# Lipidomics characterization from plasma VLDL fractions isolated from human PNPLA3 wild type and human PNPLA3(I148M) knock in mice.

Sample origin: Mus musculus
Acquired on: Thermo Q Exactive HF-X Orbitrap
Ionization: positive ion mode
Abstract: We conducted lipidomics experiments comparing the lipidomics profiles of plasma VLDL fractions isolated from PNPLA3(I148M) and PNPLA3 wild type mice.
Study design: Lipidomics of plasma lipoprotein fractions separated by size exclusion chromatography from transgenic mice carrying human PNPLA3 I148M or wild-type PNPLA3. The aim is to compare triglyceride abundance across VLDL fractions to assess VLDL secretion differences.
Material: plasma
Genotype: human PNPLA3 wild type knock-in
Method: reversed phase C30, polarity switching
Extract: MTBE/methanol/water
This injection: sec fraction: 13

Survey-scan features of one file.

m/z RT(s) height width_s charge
593.569 1365 2.3e5 12 -
222.171 1365 2.3e5 22 -
658.511 1365 2.3e5 90 -
343.154 1365 2.2e5 4 -
700.637 1365 2.2e5 5 -
310.310 1365 2.2e5 10 -
667.662 1365 2.1e5 127 -
729.760 1365 2.0e5 22 -
666.603 1365 2.0e5 5 -
702.688 1365 2.0e5 4 -
227.164 1365 2.0e5 5 -
355.368 1365 2.0e5 4 -
327.301 1365 2.0e5 15 -
470.395 1365 1.8e5 7 -
207.149 1365 1.8e5 29 -
496.385 1365 1.7e5 18 -
271.227 1366 4.4e5 38 -
521.505 1366 4.3e5 46 -
313.288 1366 3.8e5 5 -
916.869 1366 3.5e5 9 1
350.298 1366 3.2e5 59 -
425.366 1366 3.0e5 61 -
245.226 1366 2.9e5 3 -
294.155 1366 2.5e5 30 -
371.315 1366 2.2e5 7 -
329.005 1366 2.2e5 5 -
248.187 1366 2.1e5 185 -
205.075 1366 1.9e5 18 -
685.589 1366 1.9e5 7 -
565.537 1366 1.9e5 9 -
208.170 1366 1.8e5 6 -
216.159 1366 1.7e5 10 -
696.608 1366 1.6e5 4 -
225.160 1366 1.6e5 6 -
254.161 1366 1.5e5 16 -
325.260 1366 1.4e5 16 -
231.094 1367 4.5e5 16 -
713.656 1367 3.8e5 10 -
968.884 1367 3.2e5 97 -
219.086 1367 3.2e5 13 -
